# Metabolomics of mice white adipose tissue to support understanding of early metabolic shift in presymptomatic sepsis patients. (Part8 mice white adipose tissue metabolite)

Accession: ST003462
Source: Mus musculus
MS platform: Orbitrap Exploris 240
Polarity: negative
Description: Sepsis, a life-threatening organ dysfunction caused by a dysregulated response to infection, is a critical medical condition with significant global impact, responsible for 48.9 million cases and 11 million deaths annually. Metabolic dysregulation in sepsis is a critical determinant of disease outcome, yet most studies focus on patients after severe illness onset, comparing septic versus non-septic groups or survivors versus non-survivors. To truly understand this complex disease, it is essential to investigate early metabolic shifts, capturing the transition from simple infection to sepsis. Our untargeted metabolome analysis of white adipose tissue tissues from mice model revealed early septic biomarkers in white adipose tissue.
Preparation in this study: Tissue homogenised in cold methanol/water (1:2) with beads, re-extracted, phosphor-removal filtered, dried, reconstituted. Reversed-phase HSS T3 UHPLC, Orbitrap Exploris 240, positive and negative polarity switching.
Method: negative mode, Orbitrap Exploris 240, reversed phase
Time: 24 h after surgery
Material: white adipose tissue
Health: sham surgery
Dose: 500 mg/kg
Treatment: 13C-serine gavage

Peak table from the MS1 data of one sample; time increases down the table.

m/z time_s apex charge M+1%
141.912 249 5.8e4 - -
159.894 249 5.0e4 - -
203.889 249 4.4e4 - -
136.902 249 4.1e4 - -
292.926 250 4.3e4 - -
389.003 250 1.3e5 1 17
254.952 250 1.3e5 - -
332.969 250 7.9e4 - -
166.051 250 7.6e4 - -
292.000 250 6.7e4 - -
343.210 250 5.4e4 - -
220.991 251 2.1e5 - -
350.070 251 2.0e5 1 14
101.941 251 2.0e5 - -
143.935 251 1.9e5 - -
348.859 251 1.9e5 - -
596.882 251 1.4e5 1 32
266.978 251 1.3e5 - -
370.162 251 9.4e4 1 24
681.971 251 9.0e4 1 32
256.948 251 7.9e4 - -
213.918 251 7.6e4 - -
523.032 251 7.5e4 - -
416.167 251 7.0e4 - -
306.080 251 6.7e4 - -
559.181 251 6.5e4 - -
373.076 251 6.3e4 - -
290.929 251 6.1e4 - -
87.925 251 6.1e4 - -
146.931 251 5.8e4 - -
464.064 251 5.5e4 - -
608.121 251 5.4e4 - -
148.919 251 5.2e4 - -
852.300 251 5.1e4 - -
319.036 251 4.5e4 - -
363.107 251 4.4e4 - -
423.095 251 4.1e4 - -
428.086 252 2.7e5 1 18
321.015 252 2.7e5 1 8
284.025 252 2.0e5 1 11
445.188 252 1.7e5 1 19
358.104 252 1.7e5 - -
273.015 252 1.3e5 - -
287.987 252 9.1e4 - -
158.908 252 9.0e4 - -
392.945 252 8.8e4 1 17
103.920 252 8.8e4 - -
421.948 252 8.7e4 - -
404.109 252 7.8e4 - -
89.941 252 7.1e4 - -
377.089 252 7.0e4 - -
222.988 252 6.8e4 - -
387.943 252 6.1e4 - -
232.028 252 5.6e4 - -
344.005 252 5.4e4 - -
317.021 252 5.3e4 - -
299.007 252 5.1e4 - -
377.151 252 4.9e4 - -
230.012 252 4.7e4 - -
256.031 252 4.4e4 - -
257.957 252 4.4e4 - -
219.983 252 4.2e4 - -
507.037 252 4.2e4 - -
130.087 252 4.0e4 - -
248.023 252 4.0e4 - -
229.025 252 4.0e4 - -
342.997 252 2.6e5 - -
136.910 252 2.0e5 - -
219.081 252 7.1e4 - -
317.998 252 6.5e4 - -
403.087 252 6.0e4 - -
255.960 252 5.7e4 - -
538.876 252 5.0e4 - -
160.893 252 4.8e4 - -
288.995 252 4.7e4 - -
293.008 252 4.4e4 - -
333.976 252 4.3e4 - -
106.944 252 4.3e4 - -
92.920 252 4.1e4 - -
170.871 253 1.6e5 - -
128.878 253 1.2e5 - -
307.969 253 5.2e4 - -
235.076 253 4.2e4 - -
193.877 253 4.0e4 - -
187.861 254 7.3e4 - -
326.830 254 7.2e4 - -
183.848 254 6.5e4 - -
138.907 254 6.4e4 - -
197.890 254 5.7e4 - -
248.887 254 5.7e4 - -
149.887 254 3.9e4 - -
162.893 255 7.9e4 - -
217.119 255 1.7e5 1 12
234.928 255 7.7e4 - -
156.895 255 4.2e4 - -
274.974 257 1.3e5 - -
279.954 257 1.1e5 - -
130.051 257 9.7e4 - -
234.956 257 9.4e4 - -
264.945 257 8.6e4 - -
380.886 257 7.5e4 - -
325.959 257 4.8e4 - -
426.892 257 4.1e4 - -
397.889 257 3.9e4 - -
310.950 257 3.9e4 - -
239.903 257 1.7e5 - -
257.914 257 1.0e5 - -
275.919 257 7.1e4 - -
229.874 258 2.2e5 - -
303.913 258 9.2e4 - -
286.189 258 5.1e4 - -
323.029 259 9.1e4 - -
117.019 259 8.8e4 - -
102.934 259 6.6e4 - -
494.790 259 7.0e4 1 27
182.897 260 6.5e4 - -
255.822 260 6.0e4 - -
453.786 260 5.7e4 - -
248.887 260 5.4e4 - -
197.890 260 4.5e4 - -
185.845 260 4.5e4 - -
207.919 260 4.1e4 - -
162.839 261 2.6e5 - -
160.842 261 2.6e5 - -
336.859 261 2.4e5 - -
180.900 261 2.1e5 - -
155.874 261 1.9e5 - -
307.856 261 1.7e5 - -
219.845 261 1.7e5 - -
170.871 261 1.6e5 - -
126.881 261 1.5e5 - -
157.872 261 1.4e5 - -
221.842 261 1.2e5 - -
172.868 261 1.1e5 - -
128.878 261 1.1e5 - -
326.830 261 1.1e5 - -
180.973 261 1.0e5 - -
187.861 261 7.4e4 - -
183.848 261 6.5e4 - -
138.907 261 5.5e4 - -
189.858 261 5.4e4 - -
238.858 261 5.0e4 - -
482.790 261 4.6e4 - -
275.880 261 4.5e4 - -
193.877 261 4.5e4 - -
92.920 261 3.9e4 - -
163.847 261 1.5e5 - -
219.863 261 1.4e5 - -
252.916 261 7.3e4 - -
656.715 261 6.0e4 - -
265.890 261 4.9e4 - -
265.851 261 4.3e4 - -
137.036 262 3.0e5 - -
161.850 262 1.5e5 - -
209.834 262 1.4e5 - -
293.885 262 1.0e5 - -
211.918 262 7.2e4 - -
195.811 262 6.7e4 - -
257.819 262 6.1e4 - -
283.856 262 6.0e4 - -
119.908 262 4.7e4 - -
230.843 262 4.5e4 - -
253.965 262 4.5e4 - -
228.846 262 4.4e4 - -
371.006 263 2.2e5 - -
360.977 263 1.7e5 - -
350.948 263 1.6e5 - -
320.065 263 6.8e4 - -
302.951 263 4.1e4 - -
272.089 264 2.9e5 - -
262.087 264 9.1e4 - -
244.130 264 5.6e4 - -
362.042 264 5.0e4 - -
325.997 264 2.9e5 1 12
267.099 264 2.0e5 - -
461.065 264 1.7e5 - -
483.928 264 1.6e5 - -
315.968 264 1.6e5 - -
305.939 264 1.3e5 - -
314.960 264 8.2e4 - -
307.937 264 7.4e4 - -
367.000 264 7.2e4 - -
299.919 264 6.8e4 - -
334.005 264 5.7e4 - -
280.999 264 4.3e4 - -
317.965 264 4.1e4 - -
392.977 264 4.0e4 - -
248.054 264 3.9e4 - -
370.994 265 8.7e4 - -
425.922 265 7.6e4 - -
360.965 265 5.2e4 - -
342.905 265 4.0e4 - -
396.919 265 3.9e4 - -
286.188 266 1.7e5 - -
133.906 266 6.0e4 - -
572.081 266 4.8e4 - -
197.902 267 2.8e5 - -
205.840 267 2.8e5 - -
207.837 267 2.7e5 - -
100.934 267 2.3e5 - -
129.936 267 2.1e5 - -
163.847 267 1.2e5 - -
161.850 267 1.1e5 - -
123.902 267 1.1e5 - -
293.885 267 1.0e5 - -
209.834 267 9.7e4 - -
238.875 267 9.3e4 - -
205.065 267 9.1e4 - -
223.902 267 8.5e4 - -
187.874 267 7.8e4 - -
153.913 267 7.8e4 - -
129.867 267 7.7e4 - -
303.913 267 7.7e4 - -
211.918 267 7.5e4 - -
197.808 267 7.2e4 - -
248.904 267 6.7e4 - -
148.879 267 6.6e4 - -
189.871 267 6.3e4 - -
213.873 267 6.2e4 1 26
255.822 267 6.2e4 - -
252.916 267 5.7e4 - -
275.919 267 5.4e4 - -
265.890 267 5.4e4 - -
231.099 267 5.3e4 - -
283.856 267 4.5e4 - -
242.888 267 4.1e4 - -
167.928 267 4.0e4 - -
141.913 267 4.0e4 - -
219.081 268 2.8e5 - -
219.845 268 1.5e5 - -
136.863 268 1.3e5 - -
221.843 268 1.1e5 - -
199.899 268 9.0e4 - -
326.830 268 8.8e4 - -
267.146 268 6.9e4 - -
170.833 268 6.4e4 - -
364.003 268 5.5e4 - -
353.974 268 5.4e4 - -
195.811 268 5.1e4 - -
91.912 268 4.7e4 - -
210.884 268 4.6e4 - -
123.878 268 4.6e4 - -
136.910 269 1.7e5 - -
256.955 269 8.1e4 - -
153.900 269 5.1e4 - -
444.973 269 4.1e4 - -
332.146 270 1.3e5 - -
445.981 270 9.4e4 - -
386.241 270 6.1e4 - -
232.931 271 1.8e5 1 14
664.057 271 1.7e5 - -
633.127 271 1.5e5 - -
343.995 271 1.2e5 1 15
188.941 271 1.2e5 1 18
229.937 271 8.5e4 - -
111.009 271 7.9e4 - -
185.947 271 7.0e4 - -
143.952 271 6.5e4 - -
175.942 271 6.4e4 - -
687.047 271 4.5e4 - -
215.073 271 1.9e5 - -
219.009 271 1.1e5 - -
185.963 271 8.3e4 - -
259.999 271 7.9e4 - -
202.965 271 5.4e4 - -
229.902 272 2.2e5 - -
203.973 272 9.9e4 - -
193.944 272 9.7e4 - -
192.936 272 5.8e4 - -
260.940 272 4.4e4 - -
315.950 272 4.0e4 - -
313.959 273 2.6e5 - -
108.020 273 2.3e5 - -
286.928 273 1.4e5 - -
152.023 273 1.3e5 - -
396.881 273 9.0e4 - -
337.960 273 8.7e4 - -
341.954 273 8.2e4 - -
364.981 273 6.9e4 - -
442.887 273 6.3e4 - -
414.891 273 5.3e4 - -
295.949 273 4.7e4 - -
353.990 273 4.4e4 - -
303.930 274 1.0e5 - -
276.899 274 9.9e4 - -
257.914 274 8.6e4 - -
278.896 274 7.0e4 - -
318.938 274 5.5e4 - -
288.120 274 4.0e4 - -
288.925 274 3.9e4 - -
248.925 275 2.2e5 - -
250.922 275 1.5e5 - -
258.146 276 2.3e5 - -
295.094 276 2.1e5 - -
362.051 276 1.4e5 - -
281.114 276 1.5e5 - -
400.962 276 6.8e4 - -
342.987 277 2.5e5 - -
359.031 277 2.4e5 - -
200.056 277 2.3e5 - -
405.901 277 2.2e5 1 11
403.904 277 1.9e5 - -
576.021 277 1.7e5 - -
136.863 277 1.5e5 - -
371.921 277 1.1e5 - -
331.036 277 9.7e4 - -
332.958 277 9.5e4 - -
302.045 277 9.3e4 - -
407.052 277 7.9e4 - -
390.933 277 7.7e4 - -
385.989 277 7.6e4 - -
111.020 277 7.4e4 - -
455.972 277 6.9e4 - -
375.960 277 6.4e4 - -
437.967 277 6.2e4 - -
487.909 277 5.8e4 - -
365.932 277 5.7e4 - -
427.938 277 5.3e4 - -
203.082 277 4.6e4 - -
219.081 277 2.0e5 - -
336.060 277 1.9e5 - -
347.110 277 8.1e4 - -
359.109 277 6.2e4 - -
445.943 277 5.2e4 - -
129.019 277 4.7e4 - -
400.021 277 4.2e4 - -
115.040 278 6.4e4 - -
192.936 278 4.6e4 - -
429.986 279 1.5e5 - -
428.978 279 4.9e4 - -
329.220 279 4.9e4 - -
398.048 279 4.3e4 - -
276.103 280 6.9e4 - -
207.837 281 2.7e5 - -
205.840 281 2.5e5 - -
197.902 281 2.4e5 - -
211.918 281 1.2e5 - -
123.902 281 1.1e5 - -
161.850 281 1.0e5 - -
219.863 281 9.8e4 - -
209.834 281 9.3e4 - -
163.847 281 9.2e4 - -
199.899 281 8.9e4 - -
187.874 281 8.5e4 - -
223.902 281 8.1e4 - -
238.875 281 7.3e4 - -
248.904 281 7.0e4 - -
255.822 281 6.9e4 - -
153.913 281 6.8e4 - -
257.819 281 6.7e4 - -
293.885 281 6.2e4 - -
129.867 281 6.2e4 - -
197.808 281 6.1e4 - -
189.870 281 5.9e4 - -
148.879 281 5.6e4 - -
123.878 281 4.3e4 - -
162.893 282 4.9e4 - -
368.992 282 4.0e4 - -
444.930 282 2.7e5 - -
454.959 282 2.4e5 - -
446.927 282 1.6e5 - -
409.961 282 1.5e5 - -
456.956 282 6.5e4 - -
436.034 282 6.1e4 - -
263.071 282 5.4e4 - -
504.942 282 5.4e4 - -
245.060 282 4.7e4 - -
379.021 282 4.1e4 - -
565.921 283 2.4e5 1 26
247.963 283 1.4e5 - -
188.002 283 1.1e5 - -
388.053 283 1.1e5 - -
487.978 283 7.5e4 - -
316.115 283 7.1e4 - -
460.994 283 6.7e4 - -
555.892 283 6.3e4 - -
411.959 283 5.0e4 - -
126.881 284 2.8e5 1 5
239.903 284 2.1e5 - -
161.046 284 1.4e5 - -
258.182 284 1.3e5 - -
138.907 284 8.7e4 - -
285.909 284 4.8e4 - -
249.934 284 4.1e4 - -
157.872 284 1.7e5 - -
193.877 284 7.1e4 - -
133.907 284 5.2e4 - -
203.906 284 4.2e4 - -
336.859 285 2.9e5 - -
180.900 285 2.7e5 - -
229.874 285 2.5e5 - -
155.874 285 2.2e5 - -
249.091 285 9.9e4 - -
185.845 285 7.7e4 - -
163.847 285 7.6e4 - -
494.790 285 7.4e4 - -
170.871 286 2.4e5 - -
219.845 286 2.1e5 - -
207.837 286 1.8e5 - -
172.868 286 1.8e5 - -
